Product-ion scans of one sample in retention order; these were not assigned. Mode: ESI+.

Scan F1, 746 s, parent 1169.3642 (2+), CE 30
184.0732 [1.000]
794.5622 [0.277]
795.5681 [0.194]
611.5034 [0.192]
735.4929 [0.165]
772.5836 [0.163]
504.3468 [0.133]
589.5204 [0.079]
773.5919 [0.075]
490.3327 [0.065]
185.0771 [0.058]
736.4943 [0.053]
612.5065 [0.053]
491.3351 [0.039]

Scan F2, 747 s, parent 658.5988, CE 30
133.0858 [1.000]
89.0600 [0.678]
499.6064 [0.668]
313.0099 [0.655]
105.9144 [0.636]

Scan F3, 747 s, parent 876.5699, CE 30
146.9814 [1.000]
794.5665 [0.814]
735.4873 [0.729]
611.5017 [0.553]
589.5179 [0.366]
184.0737 [0.215]
771.3504 [0.147]
658.4041 [0.139]
379.8561 [0.124]

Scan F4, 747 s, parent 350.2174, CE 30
177.2810 [1.000]
150.7090 [0.992]
301.4076 [0.917]
76.0665 [0.892]
116.0951 [0.888]
175.2536 [0.865]
55.1926 [0.841]
77.9530 [0.768]

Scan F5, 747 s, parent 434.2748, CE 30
88.1121 [1.000]
423.6859 [0.896]
186.7940 [0.883]
184.7967 [0.754]
100.1126 [0.744]

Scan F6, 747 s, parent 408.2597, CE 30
99.1056 [1.000]
60.5308 [0.986]
55.7555 [0.977]
55.4167 [0.913]

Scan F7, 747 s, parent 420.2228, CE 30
73.3284 [1.000]
128.3509 [0.946]
88.4052 [0.916]
176.0299 [0.909]
65.0868 [0.905]
52.1677 [0.892]
84.7650 [0.853]

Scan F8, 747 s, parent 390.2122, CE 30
149.0229 [1.000]
71.0854 [0.223]
167.0337 [0.175]
273.9699 [0.120]
113.0784 [0.118]

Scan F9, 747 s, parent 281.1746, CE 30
73.1781 [1.000]
185.2498 [0.951]
50.0109 [0.914]
53.0870 [0.903]
79.5828 [0.852]
133.5374 [0.843]

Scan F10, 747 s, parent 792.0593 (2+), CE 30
651.5351 [1.000]
367.3202 [0.390]
652.5359 [0.139]
184.0735 [0.137]
490.3293 [0.111]
269.1719 [0.088]
201.1649 [0.083]
504.3523 [0.082]
921.3248 [0.074]

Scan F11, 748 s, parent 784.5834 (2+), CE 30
184.0732 [1.000]
784.5872 [0.044]

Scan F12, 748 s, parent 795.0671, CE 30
146.9816 [1.000]
611.5004 [0.497]
735.4925 [0.247]
589.5189 [0.234]
612.5039 [0.218]
86.0963 [0.200]
736.4960 [0.114]
590.5229 [0.103]
184.0732 [0.048]
467.2543 [0.032]
95.0853 [0.029]
121.1009 [0.026]
135.1167 [0.022]

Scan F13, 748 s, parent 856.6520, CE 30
184.0731 [1.000]
798.5992 [0.099]
488.0967 [0.058]
402.6048 [0.055]
109.5623 [0.046]

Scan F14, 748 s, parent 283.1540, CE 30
104.9919 [1.000]
129.9487 [0.808]
120.0132 [0.792]
89.0600 [0.642]

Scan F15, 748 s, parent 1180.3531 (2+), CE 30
794.5655 [1.000]
735.4965 [0.719]
611.5011 [0.522]
795.5646 [0.479]
612.5048 [0.232]
589.5176 [0.154]
590.5343 [0.108]
736.5018 [0.099]
968.9156 [0.085]
613.6725 [0.078]
718.7635 [0.076]

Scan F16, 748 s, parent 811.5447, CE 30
184.0731 [1.000]
185.0764 [0.103]
86.0963 [0.036]
124.9996 [0.026]

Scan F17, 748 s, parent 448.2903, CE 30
88.1121 [1.000]
100.0442 [0.446]

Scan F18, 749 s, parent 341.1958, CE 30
52.9934 [1.000]
82.4682 [0.989]
96.8170 [0.921]
54.7922 [0.862]

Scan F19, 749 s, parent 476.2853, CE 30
80.6165 [1.000]
67.6003 [0.904]
109.2849 [0.867]

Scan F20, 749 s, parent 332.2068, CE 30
109.0651 [1.000]
169.0849 [0.997]
97.0063 [0.875]
127.8794 [0.851]
221.9371 [0.844]

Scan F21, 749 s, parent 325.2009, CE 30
310.7072 [1.000]
51.0638 [0.938]
66.2240 [0.866]

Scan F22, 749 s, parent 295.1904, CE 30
123.0809 [1.000]
109.1001 [0.917]
92.8601 [0.912]
78.0517 [0.815]

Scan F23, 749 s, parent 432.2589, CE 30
88.1119 [1.000]
166.2719 [0.357]
68.5244 [0.341]
193.2059 [0.309]
157.3171 [0.304]
94.2702 [0.282]

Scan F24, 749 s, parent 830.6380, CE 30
184.0732 [1.000]
772.5849 [0.073]

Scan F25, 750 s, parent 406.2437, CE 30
146.4119 [1.000]
111.3657 [0.951]
236.3964 [0.950]
195.6840 [0.863]

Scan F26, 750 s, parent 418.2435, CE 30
92.5473 [1.000]
130.8198 [0.990]
59.7748 [0.862]
54.4283 [0.782]

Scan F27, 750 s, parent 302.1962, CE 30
113.2469 [1.000]

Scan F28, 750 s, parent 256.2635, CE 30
256.2631 [1.000]
108.5581 [0.188]
68.9007 [0.181]
79.6183 [0.163]
54.4798 [0.162]
68.4109 [0.155]
72.5415 [0.147]

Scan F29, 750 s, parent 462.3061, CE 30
68.9864 [1.000]
176.4796 [0.954]
112.3400 [0.928]
76.5431 [0.915]

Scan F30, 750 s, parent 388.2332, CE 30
88.1118 [1.000]
311.7383 [0.397]
92.8244 [0.396]
377.5053 [0.394]
74.4198 [0.372]
69.2262 [0.363]
97.5727 [0.363]
110.1521 [0.360]
189.3395 [0.334]
139.3913 [0.331]
207.7079 [0.308]

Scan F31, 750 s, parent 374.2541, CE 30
88.1121 [1.000]
80.5316 [0.700]
61.6672 [0.698]
118.4005 [0.643]
71.1849 [0.599]
198.4083 [0.598]
82.9374 [0.598]
330.2434 [0.546]

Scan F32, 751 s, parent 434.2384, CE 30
97.0646 [1.000]
50.9527 [0.833]
88.1121 [0.811]
318.9834 [0.706]
66.9186 [0.665]
309.0311 [0.657]
260.2068 [0.648]
198.8397 [0.576]

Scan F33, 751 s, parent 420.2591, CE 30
164.1454 [1.000]
63.6273 [0.981]
281.4076 [0.962]

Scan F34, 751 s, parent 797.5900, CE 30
184.0731 [1.000]
86.0962 [0.034]
628.5421 [0.022]

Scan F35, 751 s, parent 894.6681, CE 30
184.0731 [1.000]
216.7899 [0.151]
186.7949 [0.140]
98.0818 [0.137]

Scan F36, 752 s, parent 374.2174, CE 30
88.1116 [1.000]
282.6713 [0.752]
60.7659 [0.717]
193.5131 [0.632]
125.1139 [0.619]

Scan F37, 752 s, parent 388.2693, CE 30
88.1121 [1.000]
201.3373 [0.395]
365.5615 [0.385]
182.2463 [0.358]
64.3952 [0.355]
156.8529 [0.349]

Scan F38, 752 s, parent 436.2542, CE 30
149.0227 [1.000]
80.8750 [0.210]
150.9066 [0.173]
285.8441 [0.148]

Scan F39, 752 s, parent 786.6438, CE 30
184.0735 [1.000]
647.5016 [0.750]
164.0087 [0.471]
185.0770 [0.426]
745.4766 [0.251]
113.0598 [0.241]
120.9658 [0.212]
341.3055 [0.143]
625.5241 [0.117]
186.0776 [0.108]
723.8542 [0.081]
287.2074 [0.079]
382.9491 [0.079]
239.1451 [0.076]

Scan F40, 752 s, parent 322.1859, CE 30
128.5654 [1.000]
70.5139 [0.950]
246.4707 [0.896]
61.3019 [0.883]
76.5986 [0.856]
207.0626 [0.851]
145.3859 [0.821]
86.0495 [0.819]
72.9580 [0.758]

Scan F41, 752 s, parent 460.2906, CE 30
159.0648 [1.000]
102.1273 [0.851]
88.1119 [0.771]
263.3215 [0.683]

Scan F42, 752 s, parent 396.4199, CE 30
396.4199 [1.000]
140.8731 [0.060]
60.9049 [0.052]
135.1427 [0.050]
248.3010 [0.049]

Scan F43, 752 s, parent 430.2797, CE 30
102.9733 [1.000]
207.7110 [0.925]
59.6323 [0.848]
75.7906 [0.846]
145.1860 [0.822]
99.6585 [0.788]
243.2821 [0.775]

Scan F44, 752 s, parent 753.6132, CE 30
184.0732 [1.000]
613.5189 [0.424]
327.2893 [0.233]
95.0854 [0.058]
119.0855 [0.034]
83.0854 [0.033]
133.1011 [0.032]
91.0542 [0.032]
81.0701 [0.031]
123.1168 [0.031]
327.2437 [0.028]
109.1012 [0.026]
327.3356 [0.024]
330.2793 [0.024]

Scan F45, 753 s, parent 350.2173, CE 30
76.9586 [1.000]
76.9136 [0.966]
178.0174 [0.911]
52.0256 [0.874]

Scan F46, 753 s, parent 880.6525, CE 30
184.0730 [1.000]
356.3451 [0.097]
115.8515 [0.085]
149.8586 [0.081]
264.1141 [0.079]
434.9795 [0.073]

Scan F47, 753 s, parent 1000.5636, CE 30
119.0855 [1.000]
427.2536 [0.152]
405.1429 [0.138]
356.0715 [0.115]
355.0714 [0.110]
285.0105 [0.110]
175.9184 [0.110]
133.0645 [0.108]
170.1935 [0.106]
229.9456 [0.096]
497.7524 [0.091]

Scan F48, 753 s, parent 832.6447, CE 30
184.0732 [1.000]
146.9820 [0.228]
649.5172 [0.227]
185.0767 [0.186]
773.5115 [0.086]
627.5338 [0.067]
643.9429 [0.040]
281.7069 [0.037]
707.6969 [0.029]

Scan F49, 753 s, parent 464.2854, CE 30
72.5333 [1.000]
59.9701 [0.772]
198.5382 [0.771]
112.1558 [0.738]
270.5933 [0.738]
76.7153 [0.692]
60.3783 [0.648]

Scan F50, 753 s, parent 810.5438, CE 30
184.0732 [1.000]
86.0962 [0.032]

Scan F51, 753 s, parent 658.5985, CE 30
133.0859 [1.000]
89.0596 [0.721]
218.5015 [0.440]
195.1364 [0.352]

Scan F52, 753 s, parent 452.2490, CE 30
92.5838 [1.000]
72.3685 [0.970]
174.2576 [0.823]
76.3954 [0.807]

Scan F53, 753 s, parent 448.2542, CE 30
88.1120 [1.000]
204.3894 [0.318]
108.9623 [0.308]
407.3273 [0.268]

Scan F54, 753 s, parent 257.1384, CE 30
198.9487 [1.000]

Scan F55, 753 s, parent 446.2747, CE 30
88.1120 [1.000]
69.0907 [0.438]
394.7681 [0.408]
193.9342 [0.404]
271.2312 [0.390]
229.9254 [0.375]
133.8762 [0.367]

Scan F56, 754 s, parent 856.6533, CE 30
184.0731 [1.000]
798.5939 [0.064]
574.9854 [0.048]
153.0071 [0.047]

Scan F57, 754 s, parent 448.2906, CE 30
88.1118 [1.000]
418.2089 [0.493]
85.3564 [0.480]
193.4650 [0.479]
129.4494 [0.446]
68.3768 [0.427]
92.1534 [0.398]

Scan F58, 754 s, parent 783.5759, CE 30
184.0732 [1.000]
86.0965 [0.031]
146.9819 [0.022]

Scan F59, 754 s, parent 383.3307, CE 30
383.3309 [1.000]
88.1114 [0.300]
207.1170 [0.294]
169.9960 [0.282]
156.1280 [0.269]
67.0124 [0.257]

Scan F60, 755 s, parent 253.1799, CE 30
67.3812 [1.000]
240.0324 [0.991]
133.0970 [0.905]
117.5390 [0.893]
95.3174 [0.863]

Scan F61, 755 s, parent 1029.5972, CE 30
119.0852 [1.000]
120.0892 [0.127]
133.0650 [0.125]
405.1417 [0.119]

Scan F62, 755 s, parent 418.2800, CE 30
88.1117 [1.000]
71.6232 [0.902]
51.7058 [0.882]
54.3570 [0.854]

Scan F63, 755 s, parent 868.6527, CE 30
184.0731 [1.000]
102.1277 [0.161]
107.9782 [0.120]
649.0363 [0.117]
823.0391 [0.117]
362.7603 [0.109]
284.0893 [0.103]

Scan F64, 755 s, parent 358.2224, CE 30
88.1121 [1.000]
64.2350 [0.899]
340.8864 [0.884]
53.8862 [0.854]
165.5092 [0.774]
150.5799 [0.746]

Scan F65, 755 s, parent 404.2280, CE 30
88.1119 [1.000]
118.7178 [0.857]
264.4539 [0.768]
50.2745 [0.758]
173.7369 [0.684]
133.2375 [0.682]
62.4053 [0.673]
93.5029 [0.672]

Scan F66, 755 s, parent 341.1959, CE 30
115.2120 [1.000]
59.4899 [0.859]
88.3683 [0.838]

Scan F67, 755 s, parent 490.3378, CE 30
183.0213 [1.000]
204.6407 [0.832]
79.9880 [0.773]
327.7983 [0.736]
105.3864 [0.694]

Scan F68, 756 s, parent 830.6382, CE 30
184.0732 [1.000]
772.5845 [0.060]

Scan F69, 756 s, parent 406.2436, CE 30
169.0873 [1.000]
397.1165 [0.966]
229.7839 [0.882]
200.1288 [0.821]

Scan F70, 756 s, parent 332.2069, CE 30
169.0860 [1.000]
51.0675 [0.839]
103.1198 [0.795]
256.3247 [0.751]

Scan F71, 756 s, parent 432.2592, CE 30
88.1119 [1.000]
84.8553 [0.382]
71.2944 [0.375]
88.5536 [0.357]
128.6237 [0.341]
50.1878 [0.335]
84.5365 [0.326]
87.5550 [0.323]

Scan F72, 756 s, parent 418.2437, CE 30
88.1118 [1.000]
59.0608 [0.637]
256.8822 [0.532]
135.1167 [0.530]
70.9593 [0.501]

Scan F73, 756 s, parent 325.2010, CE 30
170.1739 [1.000]
169.0860 [0.969]
286.0036 [0.886]
176.8173 [0.838]
149.8728 [0.741]

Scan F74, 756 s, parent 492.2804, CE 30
123.0793 [1.000]
59.0606 [0.990]
108.8590 [0.905]
160.0960 [0.763]
170.1134 [0.749]

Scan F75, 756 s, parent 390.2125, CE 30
149.0231 [1.000]
88.1120 [0.172]
71.0857 [0.101]
78.8815 [0.088]

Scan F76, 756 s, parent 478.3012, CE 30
88.1118 [1.000]
131.1123 [0.157]
93.1921 [0.156]
96.8596 [0.150]

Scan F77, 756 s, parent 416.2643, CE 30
88.1121 [1.000]
402.7088 [0.705]
218.8988 [0.702]
164.9911 [0.580]

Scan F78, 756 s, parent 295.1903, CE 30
165.4352 [1.000]
58.7313 [0.972]
123.0802 [0.928]
154.9591 [0.905]
74.6696 [0.890]
180.4117 [0.886]
175.4765 [0.821]
144.5831 [0.739]

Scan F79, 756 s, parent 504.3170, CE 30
88.1122 [1.000]
330.8684 [0.564]
111.0688 [0.542]
61.2125 [0.480]
56.2081 [0.471]
71.2925 [0.463]
112.5603 [0.454]

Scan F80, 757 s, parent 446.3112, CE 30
88.1120 [1.000]
144.1274 [0.517]
56.9113 [0.499]
58.9696 [0.475]

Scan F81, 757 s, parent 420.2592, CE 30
99.0440 [1.000]
110.4744 [0.993]
61.5850 [0.895]
136.6446 [0.879]
95.4861 [0.804]
93.9516 [0.771]

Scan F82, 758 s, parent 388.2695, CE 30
88.1119 [1.000]
123.7949 [0.309]
112.2925 [0.286]
107.8844 [0.271]

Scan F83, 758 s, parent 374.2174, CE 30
88.1117 [1.000]
128.2280 [0.634]
206.5343 [0.617]
179.2946 [0.582]
50.8635 [0.520]
139.8106 [0.512]
99.5429 [0.510]
164.9930 [0.497]
169.0880 [0.478]
86.3186 [0.460]
187.6528 [0.457]

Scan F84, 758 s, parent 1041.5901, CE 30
136.2468 [1.000]

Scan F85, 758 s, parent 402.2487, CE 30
88.1118 [1.000]
248.8744 [0.491]
361.1358 [0.473]
102.1277 [0.444]

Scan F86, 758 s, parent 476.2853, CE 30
59.0604 [1.000]
84.3395 [0.752]
154.2662 [0.674]
78.2763 [0.627]
58.6772 [0.619]

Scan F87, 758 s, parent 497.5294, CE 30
59.0603 [1.000]
111.1162 [0.789]
274.0202 [0.746]

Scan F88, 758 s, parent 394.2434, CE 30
133.0857 [1.000]
88.1118 [0.831]
84.3856 [0.643]
72.8428 [0.603]
63.2059 [0.596]
127.5986 [0.593]
56.4501 [0.583]
52.0080 [0.581]
79.3775 [0.578]

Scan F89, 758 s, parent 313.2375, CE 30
232.5814 [1.000]
170.2571 [0.949]
181.0821 [0.926]

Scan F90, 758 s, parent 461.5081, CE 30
59.0601 [1.000]
97.1007 [0.730]
57.0698 [0.535]
123.0810 [0.379]
76.9782 [0.353]

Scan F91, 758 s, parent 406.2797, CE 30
88.1120 [1.000]
184.1963 [0.785]
97.9850 [0.752]
264.3209 [0.736]

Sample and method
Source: Caenorhabditis elegans
MS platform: Thermo Orbitrap ID-X Tribrid
Time: day 1 adult
Medium: NGM plates with OP50, 51 mM NaCl
Method: positive mode lipidomics, C18
Genotype: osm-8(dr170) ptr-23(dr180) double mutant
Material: whole worms (day 1 adults)
Sample: sample source: C.Elegans tissue
Data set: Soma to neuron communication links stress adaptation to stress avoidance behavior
